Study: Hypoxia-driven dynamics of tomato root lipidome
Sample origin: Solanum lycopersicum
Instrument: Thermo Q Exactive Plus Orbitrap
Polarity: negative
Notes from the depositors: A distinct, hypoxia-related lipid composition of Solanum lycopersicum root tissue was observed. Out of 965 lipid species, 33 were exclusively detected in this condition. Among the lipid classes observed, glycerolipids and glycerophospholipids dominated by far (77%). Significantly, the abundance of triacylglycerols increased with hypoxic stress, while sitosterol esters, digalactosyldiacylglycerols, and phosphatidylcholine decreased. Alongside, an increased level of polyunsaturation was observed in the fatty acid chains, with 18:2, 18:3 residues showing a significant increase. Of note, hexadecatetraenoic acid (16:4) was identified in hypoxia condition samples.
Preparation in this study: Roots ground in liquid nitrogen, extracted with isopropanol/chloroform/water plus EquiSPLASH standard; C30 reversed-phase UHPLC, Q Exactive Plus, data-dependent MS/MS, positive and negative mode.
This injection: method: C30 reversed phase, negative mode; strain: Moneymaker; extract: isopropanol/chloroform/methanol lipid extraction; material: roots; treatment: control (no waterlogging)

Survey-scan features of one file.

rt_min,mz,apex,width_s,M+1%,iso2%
25.07,119.9230,8.9e4,21,-,-
25.07,115.9599,8.3e4,21,-,-
25.10,929.7124,5.8e5,6,59,21
25.10,101.9323,4.5e5,23,-,-
25.10,117.9178,4.4e5,23,-,-
25.10,200.8583,3.7e5,19,-,-
25.10,797.6456,9.4e4,6,-,-
25.10,201.8584,8.9e4,23,-,-
25.13,216.8533,3.8e5,10,-,-
25.13,135.8936,2.0e5,10,-,-
25.13,259.9008,1.5e5,18,-,-
25.13,150.8885,1.1e5,11,-,-
25.13,217.8535,9.2e4,8,-,-
25.15,721.4638,3.9e5,8,75,-
25.15,696.6518,1.5e5,10,46,-
25.18,752.6779,3.9e5,8,50,-
25.18,911.6988,1.5e5,6,62,-
25.26,223.0281,1.3e5,8,-,-
25.26,842.6647,1.2e5,10,-,-
25.26,134.9205,1.1e5,10,-,-
25.26,724.6473,9.3e4,8,41,-
25.29,859.6672,7.9e5,6,55,25
25.29,239.0596,3.8e5,8,-,-
25.29,165.0399,2.9e5,6,-,-
25.29,313.0787,2.4e5,6,-,-
25.29,113.0232,2.4e5,15,-,-
25.29,112.9801,1.7e5,31,-,-
25.29,881.6238,1.2e5,6,62,-
25.32,142.9279,4.5e5,44,-,-
25.32,146.9265,1.0e5,42,-,-
25.32,115.9152,8.8e4,34,-,-
25.34,159.8929,2.8e5,11,-,-
25.34,131.9145,2.2e5,45,-,-
25.34,101.9227,1.3e5,45,-,-
25.37,114.9328,5.3e5,41,-,-
25.37,808.6653,2.0e5,7,-,-
25.37,973.7480,1.9e5,8,57,-
25.37,706.6370,7.9e4,7,-,-
25.37,770.6887,7.4e4,8,-,-
25.40,146.9222,3.3e5,19,-,-
25.40,762.6232,2.0e5,7,-,-
25.40,808.6139,1.5e5,7,58,-
25.43,200.8583,2.6e5,44,-,-
25.43,130.9278,2.6e5,44,-,-
25.43,134.9206,1.4e5,13,-,-
25.43,708.6506,8.2e4,8,-,-
25.45,170.8324,2.7e5,21,-,-
25.45,407.1689,2.3e5,41,-,-
25.45,112.9448,1.4e5,23,-,-
25.45,842.6655,1.3e5,8,60,-
25.45,333.8560,1.3e5,42,-,-
25.45,115.8785,8.0e4,23,-,-
25.51,213.9103,3.6e5,44,-,-
25.51,280.8985,2.7e5,19,-,-
25.51,235.0848,2.2e5,325,-,-
25.51,168.8354,1.6e5,21,-,-
25.51,644.1808,8.6e4,21,-,-
25.51,251.8854,8.3e4,23,-,-
25.51,115.9237,8.0e4,34,-,-
25.53,180.9724,1.6e5,23,-,-
25.53,294.9505,1.5e5,19,-,-
25.53,246.8524,1.4e5,19,-,-
25.53,943.7279,1.3e5,5,65,-
25.53,241.8564,9.8e4,19,-,-
25.53,292.8680,9.3e4,28,-,-
25.53,237.0804,9.1e4,177,-,-
25.56,248.8495,1.8e5,18,-,-
25.56,197.9626,1.8e5,19,-,-
25.56,271.0161,1.7e5,23,-,-
25.56,172.8294,1.5e5,19,-,-
25.56,250.8472,9.5e4,18,-,-
25.56,338.8576,8.7e4,42,-,-
25.59,551.1990,5.0e5,23,27,-
25.59,597.1890,3.0e5,23,47,11
25.59,643.1790,1.5e5,23,-,-
25.59,583.1367,1.5e5,23,48,-
25.59,214.9088,1.0e5,26,-,-
25.59,319.8729,8.8e4,11,-,-
25.61,899.6984,1.8e5,8,53,-
25.61,134.9205,1.3e5,8,-,-
25.61,826.6338,7.4e4,10,-,-
25.64,873.6829,3.5e5,8,54,28
25.67,722.4716,5.0e5,11,83,-
25.67,100.9245,4.4e5,28,8,-
25.67,135.8936,4.0e5,11,-,-
25.67,119.9230,1.8e5,11,-,-
25.67,132.8990,1.4e5,13,-,-
25.67,150.8885,1.4e5,23,-,-
25.67,122.9682,1.4e5,15,-,-
25.67,128.9273,1.2e5,37,-,-
25.67,160.9902,9.3e4,42,-,-
25.67,115.8791,8.8e4,16,-,-
25.67,160.8878,8.6e4,11,-,-
25.67,359.0842,8.6e4,6,-,-
25.67,115.9152,8.6e4,36,-,-
25.67,100.9447,8.5e4,19,-,-
25.67,213.8466,8.4e4,13,-,-
25.67,176.8582,7.7e4,23,-,-
25.69,239.0595,4.3e5,6,-,-
25.69,216.8534,3.9e5,10,-,-
25.69,313.0788,2.9e5,6,-,-
25.69,165.0400,2.8e5,6,-,-
25.69,754.6934,1.9e5,8,37,-
25.69,223.0280,1.6e5,10,-,-
25.69,137.8907,1.1e5,13,-,-
25.69,196.8539,1.1e5,16,-,-
25.69,195.9916,9.5e4,6,-,-
25.75,187.9412,1.2e5,15,-,-
25.78,868.6805,3.5e5,6,50,-
25.78,330.8571,1.2e5,44,-,-
25.78,182.8608,7.6e4,19,-,-
25.80,738.6627,3.3e5,8,56,16
25.83,583.1368,1.4e5,11,-,-
25.88,899.6989,4.2e5,6,56,18
25.88,197.9626,2.8e5,10,-,-
25.88,280.8985,2.6e5,10,-,-
25.88,172.8291,2.3e5,10,-,-
25.88,294.9504,1.6e5,10,-,-
25.88,163.8394,1.5e5,11,-,-
25.88,241.8565,1.5e5,10,-,-
25.88,625.5140,1.3e5,8,47,-
25.88,784.7043,1.0e5,6,48,-
25.88,190.8587,9.7e4,8,-,-
25.88,243.8535,8.9e4,8,-,-
25.88,251.8855,7.4e4,11,-,-
25.91,165.8365,1.7e5,10,-,-
25.91,720.6515,1.1e5,8,-,-
25.94,708.6519,3.1e5,8,42,-
25.94,913.7143,1.5e5,7,56,-
25.97,856.6809,1.2e5,8,-,-
25.99,146.9223,3.1e5,40,-,-
25.99,313.0788,2.6e5,8,-,-
25.99,112.9803,1.9e5,70,-,-
26.02,239.0596,3.3e5,8,-,-
26.02,165.0400,1.9e5,6,-,-
26.02,112.9459,1.5e5,13,-,-
26.02,223.0281,1.2e5,8,-,-
26.02,160.8877,1.0e5,6,-,-
26.02,113.0241,9.5e4,15,-,-
26.05,248.8494,1.9e5,18,-,-
26.05,246.8524,1.8e5,18,-,-
26.05,250.8471,1.2e5,8,-,-
26.05,319.8729,1.0e5,8,-,-
26.07,551.1990,7.5e5,8,23,-
26.07,118.9228,6.8e5,5,-,-
26.07,597.1890,3.2e5,10,-,-
26.07,197.9626,3.1e5,8,-,-
26.07,280.8985,2.7e5,6,-,-
26.07,583.1364,1.5e5,8,38,-
26.07,294.9504,1.5e5,6,-,-
26.07,154.9728,9.2e4,6,-,-
26.10,146.9266,8.0e4,36,-,-
26.13,114.9328,4.5e5,60,-,-
26.13,137.8907,1.0e5,26,-,-
26.13,212.8454,9.7e4,23,-,-
26.13,188.9490,7.8e4,10,-,-
26.15,136.8905,7.1e5,26,-,-
26.15,180.8586,2.3e5,24,-,-
26.15,723.4794,2.2e5,11,101,-
26.15,150.8886,1.4e5,28,-,-
26.15,195.9915,9.6e4,6,-,-
26.15,710.4718,7.5e4,8,137,-
26.18,135.8936,2.6e5,28,-,-
26.18,122.9682,2.4e5,11,-,-
26.18,132.8991,1.1e5,28,-,-
26.18,196.8539,1.1e5,15,-,-
26.18,161.8847,9.1e4,29,-,-
26.21,724.6833,1.4e5,8,47,-
26.23,882.6963,4.1e5,6,65,-
26.23,971.7588,1.2e5,11,-,-
26.26,112.9447,1.5e5,11,-,-
26.29,100.9246,3.5e5,71,-,-
26.29,239.0596,2.7e5,6,-,-
26.29,313.0787,2.0e5,6,-,-
26.29,165.0400,1.8e5,6,-,-
26.29,180.8833,1.2e5,154,-,-
26.29,160.8878,1.2e5,16,-,-
26.29,768.7088,1.2e5,8,68,-
26.29,178.8826,7.8e4,63,-,-
26.29,174.8845,7.7e4,53,-,-
26.29,115.9150,7.6e4,19,-,-
26.32,326.0627,6.3e5,319,-,-
26.32,188.8870,5.3e5,164,-,-
26.32,161.8931,2.4e5,164,-,-
26.34,189.8883,3.1e5,164,-,-
26.34,717.4791,7.4e4,8,-,-
26.37,162.8925,6.0e5,167,-,-
26.37,887.6985,3.6e5,6,64,23
26.40,407.1689,2.2e5,66,-,-
26.40,583.1367,1.4e5,18,41,-
26.40,643.1790,1.2e5,18,-,-
26.42,597.1890,4.2e5,16,37,11
26.42,158.8922,1.8e5,165,-,-
26.42,439.0517,1.3e5,15,28,-
26.42,565.5566,1.1e5,21,37,-
26.42,160.8878,8.8e4,11,-,-
26.45,722.6674,8.3e5,6,52,-
26.45,251.8853,7.8e4,21,-,-
26.48,197.9626,7.9e5,10,-,-
26.48,280.8984,3.8e5,13,-,-
26.48,180.9723,3.7e5,11,-,-
26.48,154.9727,2.6e5,8,-,-
26.48,246.8524,2.6e5,10,-,-
26.48,195.0244,2.1e5,10,-,-
26.48,294.9504,1.9e5,13,-,-
26.48,250.8472,1.5e5,11,-,-
26.48,183.8972,1.3e5,16,-,-
26.48,319.8729,1.3e5,10,-,-
26.48,264.9345,1.1e5,10,-,-
26.48,173.8682,7.6e4,23,-,-
26.50,146.9223,2.3e5,29,-,-
26.53,239.0595,4.0e5,7,-,-
26.53,313.0788,2.9e5,7,-,-
26.53,165.0400,2.7e5,7,-,-
26.53,223.0281,1.6e5,7,-,-
26.56,258.9009,2.6e5,13,-,-
26.56,137.8907,9.4e4,19,-,-
26.59,192.8897,3.1e5,159,-,-
26.59,160.8878,1.1e5,8,-,-
26.61,913.7145,3.8e5,6,64,-
26.61,299.9193,2.3e5,60,10,-
26.61,901.7147,1.8e5,6,-,-
26.64,709.5717,1.6e5,6,-,-
26.64,724.4872,7.8e4,10,112,-
26.67,597.1890,3.4e5,57,-,-
26.67,162.0245,8.7e4,120,-,-
26.75,218.8775,7.8e5,139,-,-
26.75,156.8938,3.8e5,164,-,-
26.75,239.0596,2.9e5,8,-,-
26.75,313.0788,2.5e5,6,-,-
26.75,118.9256,1.9e5,57,-,-
26.75,160.8878,1.3e5,16,-,-
26.75,112.9461,1.3e5,32,-,-
26.75,113.0241,1.2e5,6,-,-
26.75,165.0399,1.2e5,8,-,-
26.75,144.8967,9.2e4,71,-,-
26.77,224.8799,8.0e5,141,-,-
26.77,190.8876,7.9e5,164,-,-
26.77,221.8784,7.7e5,159,-,-
26.77,187.8881,5.1e5,112,-,-
26.77,184.8890,5.1e5,164,-,-
26.77,160.8917,3.9e5,164,-,-
26.77,186.8873,3.1e5,139,-,-
26.77,164.8945,2.2e5,143,-,-
26.77,146.8974,1.1e5,112,-,-
26.77,140.8988,8.0e4,71,-,-
26.80,927.7301,4.9e5,8,54,21
26.80,143.8978,8.2e4,71,-,-
26.94,159.8929,3.9e5,164,-,-
26.94,239.0596,2.6e5,8,-,-
26.94,112.9803,2.1e5,45,-,-
26.94,112.9452,1.4e5,52,-,-
26.99,146.9224,2.1e5,36,-,-
26.99,113.0242,9.2e4,6,-,-
27.04,192.8559,8.2e4,36,-,-
27.07,190.8587,1.2e5,37,-,-
27.07,167.8333,8.2e4,13,-,-
27.10,165.8364,3.1e5,36,-,-
27.10,163.8394,3.1e5,39,-,-
27.13,239.0596,3.9e5,6,-,-
27.13,313.0788,2.8e5,6,-,-
27.13,165.0400,2.1e5,6,-,-
27.13,223.0281,1.5e5,8,-,-
27.13,160.8877,8.5e4,15,-,-
27.18,915.7302,7.7e5,8,57,-
27.29,239.0596,2.9e5,6,-,-
27.29,112.9449,1.6e5,13,-,-
27.31,146.9225,2.0e5,24,-,-
27.34,280.8985,3.8e5,39,-,-
27.37,294.9504,2.3e5,62,-,-
27.40,929.7457,4.0e5,6,62,16
27.42,271.0162,5.0e5,19,-,-
27.42,194.8825,9.3e4,45,-,-
27.42,593.5880,8.2e4,19,43,-
27.45,112.9806,1.9e5,32,-,-
27.45,195.8547,7.4e4,143,-,-
27.48,955.7613,7.5e5,10,55,-
27.53,239.0596,6.0e5,8,-,-
27.53,116.9196,5.6e5,57,-,-
27.53,313.0788,4.1e5,8,-,-
27.53,165.0400,3.6e5,7,-,-
27.53,895.7613,3.0e5,7,63,-
27.53,223.0281,2.2e5,7,-,-
27.53,160.8879,1.4e5,28,-,-
27.61,943.7611,7.5e5,6,66,23
27.64,112.9802,1.9e5,24,-,-
27.67,271.0161,5.9e5,26,-,-
27.67,197.8516,8.6e4,29,-,-
27.67,158.9771,7.6e4,28,-,-
27.69,112.9803,1.9e5,39,-,-
27.72,321.8700,7.9e4,62,-,-
27.75,146.9225,1.5e5,13,-,-
27.77,112.9458,1.6e5,19,-,-
27.83,246.8525,4.4e5,118,-,-
27.83,319.8729,1.9e5,104,-,-
27.86,943.7614,5.8e5,6,62,17
27.86,248.8494,4.8e5,120,-,-
27.88,198.9219,7.8e4,310,-,-
27.91,957.7770,4.9e5,7,59,-
27.96,243.8535,1.7e5,107,-,-
27.96,286.0271,1.4e5,28,-,-
27.96,146.9224,1.2e5,8,-,-
27.99,970.7802,3.0e5,7,-,-
28.02,313.0788,7.5e5,8,-,-
28.02,165.0400,5.6e5,8,-,-
28.02,223.0280,3.6e5,8,-,-
28.02,285.0654,2.1e5,11,19,-
28.02,359.0843,2.1e5,10,-,-
28.02,314.0779,1.6e5,5,-,-
28.02,160.8878,1.4e5,19,-,-
28.02,240.0588,9.8e4,11,-,-
28.02,241.0565,9.7e4,11,-,-
28.04,194.8776,6.7e5,11,-,-
28.04,193.8788,6.1e5,11,-,-
28.04,190.8796,5.2e5,10,-,-
28.04,293.1761,4.7e5,21,-,-
28.04,195.8789,3.5e5,10,-,-
28.04,162.8874,2.7e5,23,-,-
28.04,161.8886,2.4e5,21,-,-
28.04,527.4668,2.1e5,8,37,-
28.04,555.4982,1.9e5,6,-,-
28.04,163.8889,1.8e5,10,-,-
28.04,136.8710,1.5e5,8,-,-
28.04,583.5297,1.4e5,8,53,-
28.04,499.4356,1.3e5,6,-,-
28.04,611.5612,1.0e5,13,-,-
28.04,134.8741,1.0e5,8,-,-
28.04,178.8642,9.2e4,10,-,-
28.04,297.0474,7.6e4,6,-,-
28.10,113.0232,2.3e5,24,-,-
28.10,146.9224,1.3e5,10,-,-
28.15,250.8471,2.7e5,109,-,-
28.15,983.7925,2.3e5,10,65,23
28.23,241.8564,2.4e5,120,-,-
28.26,937.8079,2.2e5,6,62,-
28.26,286.0271,1.4e5,24,-,-
28.29,294.9504,1.8e5,24,-,-
28.29,146.9224,1.1e5,21,-,-
28.29,234.9236,8.4e4,24,-,-
28.29,248.8330,8.0e4,41,-,-
28.34,271.0161,7.0e5,23,-,-
28.37,112.9803,2.0e5,131,-,-
28.37,112.9448,1.6e5,37,-,-
28.37,997.8080,1.4e5,6,68,-
28.40,248.9711,1.0e5,91,-,-
28.42,249.9638,7.5e5,182,23,-
28.42,314.0973,1.5e5,169,-,-
28.45,113.0241,1.3e5,21,-,-
28.45,252.8450,1.1e5,105,-,-
28.48,164.8882,4.3e5,13,-,-
28.48,192.8780,3.8e5,10,6,-
28.48,158.8894,2.4e5,13,-,-
28.48,293.0494,1.8e5,112,-,-
28.48,166.8903,1.7e5,11,-,-
28.48,178.8641,1.1e5,8,-,-
28.48,134.8740,1.1e5,8,-,-
28.48,355.2281,9.7e4,8,-,-
28.48,941.7950,9.4e4,6,-,-
28.50,313.0788,5.0e5,8,-,-
28.50,198.8803,4.0e5,10,-,-
28.50,165.0400,3.9e5,6,-,-
28.50,117.9273,3.5e5,63,7,-
28.50,223.0281,2.8e5,8,-,-
28.50,320.0600,1.9e5,146,-,-
28.50,160.8878,1.9e5,11,-,-
28.50,527.4668,1.6e5,8,46,-
28.50,555.4981,1.6e5,8,-,-
28.50,285.0654,1.4e5,6,-,-
28.50,499.4353,1.1e5,8,33,-
28.50,297.0473,1.1e5,6,-,-
28.50,294.1795,1.0e5,8,-,-
28.50,314.0781,9.2e4,10,-,-
28.50,611.5606,8.2e4,8,-,-
28.56,154.9727,8.3e5,165,-,-
28.56,195.0244,7.2e5,151,-,-
28.56,112.9809,2.3e5,21,-,-
28.59,248.9737,1.2e5,123,-,-
28.61,146.9225,9.2e4,18,-,-
28.69,965.8393,2.0e5,6,62,-
28.69,160.8877,7.8e4,10,-,-
28.75,271.0161,8.1e5,19,-,-
28.75,113.0231,2.3e5,54,-,-
28.75,439.4159,1.0e5,112,-,-
28.75,252.8771,8.8e4,18,-,-
28.75,907.7694,8.1e4,6,-,-
28.77,327.0547,3.3e5,319,-,-
28.88,168.8354,7.7e5,148,-,-
28.88,193.8788,5.9e5,8,-,-
28.88,190.8796,4.8e5,8,-,-
28.88,239.0596,3.4e5,7,-,-
28.88,174.8282,2.6e5,143,-,-
28.88,313.0788,2.2e5,7,-,-
28.88,527.4668,2.1e5,7,33,-
28.88,555.4979,1.7e5,7,50,-
28.88,166.8902,1.4e5,10,-,-
28.88,165.0400,1.4e5,7,-,-
28.88,160.8879,1.3e5,10,-,-
28.88,499.4358,1.3e5,8,34,-
28.88,176.8253,1.1e5,15,-,-
28.88,583.5298,1.1e5,8,-,-
